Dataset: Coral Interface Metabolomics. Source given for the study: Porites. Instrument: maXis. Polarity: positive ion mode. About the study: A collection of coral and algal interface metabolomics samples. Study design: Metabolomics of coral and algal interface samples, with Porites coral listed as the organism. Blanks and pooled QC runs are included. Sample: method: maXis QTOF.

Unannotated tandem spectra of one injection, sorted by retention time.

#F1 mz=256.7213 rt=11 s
<pre>
80.916 <17%>
82.915 <28%>
96.041 <15%>
120.042 <8%>
123.990 <6%>
138.849 <12%>
140.014 <100%>
140.851 <5%>
141.012 <6%>
161.985 <6%>
170.992 <8%>
193.973 <8%>
195.976 <7%>
210.023 <8%>
211.911 <8%>
213.970 <8%>
218.997 <14%>
226.971 <9%>
</pre>

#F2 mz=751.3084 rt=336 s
<pre>
170.005 <4%>
174.989 <4%>
220.179 <4%>
235.168 <4%>
248.773 <4%>
267.163 <4%>
293.264 <4%>
337.103 <5%>
337.823 <4%>
402.113 <4%>
437.114 <4%>
437.193 <100%>
437.257 <4%>
438.081 <4%>
438.197 <26%>
439.200 <13%>
606.739 <4%>
662.634 <4%>
</pre>

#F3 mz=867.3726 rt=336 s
<pre>
236.915 <4%>
255.962 <4%>
308.105 <4%>
339.909 <4%>
349.687 <3%>
363.216 <4%>
437.196 <5%>
438.195 <4%>
450.842 <3%>
453.168 <100%>
454.172 <40%>
455.175 <16%>
457.268 <4%>
481.233 <3%>
573.061 <3%>
654.564 <3%>
684.020 <4%>
711.565 <3%>
</pre>

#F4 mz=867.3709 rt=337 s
<pre>
256.089 <12%>
340.129 <13%>
351.101 <12%>
415.196 <11%>
429.210 <10%>
436.028 <11%>
437.189 <12%>
449.290 <11%>
453.167 <100%>
453.214 <14%>
454.173 <17%>
455.168 <24%>
458.250 <10%>
509.291 <13%>
557.207 <11%>
648.034 <10%>
658.991 <11%>
683.052 <11%>
</pre>

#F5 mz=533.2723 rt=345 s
<pre>
91.053 <11%>
120.083 <10%>
150.088 <13%>
156.034 <12%>
182.100 <12%>
185.097 <10%>
221.943 <15%>
247.147 <11%>
285.150 <10%>
292.967 <13%>
293.134 <10%>
337.101 <18%>
345.130 <10%>
373.171 <9%>
405.216 <9%>
427.178 <12%>
479.325 <12%>
533.270 <100%>
</pre>

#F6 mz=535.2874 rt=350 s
<pre>
119.083 <10%>
131.003 <13%>
155.815 <10%>
185.038 <11%>
219.097 <15%>
231.058 <12%>
306.773 <11%>
321.200 <11%>
336.224 <10%>
353.182 <11%>
369.081 <11%>
371.820 <10%>
374.231 <12%>
418.967 <11%>
419.195 <10%>
441.762 <11%>
521.052 <10%>
535.288 <100%>
</pre>

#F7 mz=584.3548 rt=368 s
<pre>
104.110 <14%>
114.924 <11%>
137.146 <12%>
209.089 <14%>
254.156 <10%>
280.174 <12%>
337.105 <11%>
367.188 <18%>
381.011 <10%>
397.237 <15%>
425.255 <13%>
507.229 <11%>
525.280 <100%>
525.924 <12%>
526.283 <34%>
527.283 <19%>
544.360 <16%>
563.385 <11%>
</pre>

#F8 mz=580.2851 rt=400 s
<pre>
175.126 <9%>
181.106 <8%>
188.977 <8%>
206.139 <8%>
207.182 <8%>
230.996 <10%>
245.081 <9%>
252.097 <8%>
301.138 <77%>
302.147 <11%>
319.794 <8%>
337.096 <8%>
339.107 <10%>
341.053 <15%>
353.266 <100%>
354.272 <20%>
395.261 <10%>
481.321 <15%>
</pre>

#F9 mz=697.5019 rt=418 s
<pre>
279.150 <4%>
316.080 <4%>
331.222 <23%>
332.222 <5%>
333.242 <4%>
334.823 <4%>
349.275 <12%>
350.285 <6%>
363.180 <5%>
369.215 <4%>
371.256 <100%>
372.261 <33%>
372.334 <6%>
373.259 <7%>
387.222 <5%>
389.268 <67%>
390.266 <31%>
391.269 <5%>
</pre>

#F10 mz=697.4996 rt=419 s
<pre>
101.851 <7%>
301.981 <7%>
304.241 <7%>
313.087 <7%>
331.221 <30%>
332.226 <10%>
353.209 <7%>
355.277 <6%>
367.216 <7%>
371.258 <100%>
372.257 <30%>
387.220 <7%>
388.219 <7%>
389.266 <74%>
390.269 <20%>
391.277 <7%>
445.262 <16%>
523.398 <6%>
</pre>

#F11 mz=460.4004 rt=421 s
<pre>
119.089 <11%>
131.073 <11%>
132.086 <11%>
144.104 <24%>
166.979 <10%>
180.972 <10%>
207.065 <14%>
264.250 <11%>
279.014 <10%>
283.137 <11%>
294.318 <22%>
316.126 <11%>
329.050 <10%>
331.217 <11%>
339.239 <12%>
383.195 <11%>
417.107 <10%>
460.401 <100%>
</pre>

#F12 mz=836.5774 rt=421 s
<pre>
294.320 <10%>
376.308 <10%>
389.184 <10%>
423.272 <10%>
445.269 <48%>
446.284 <19%>
449.256 <9%>
466.335 <21%>
479.330 <9%>
482.337 <9%>
485.329 <9%>
488.311 <100%>
489.316 <51%>
510.293 <15%>
511.303 <21%>
527.312 <10%>
640.255 <9%>
802.545 <10%>
</pre>
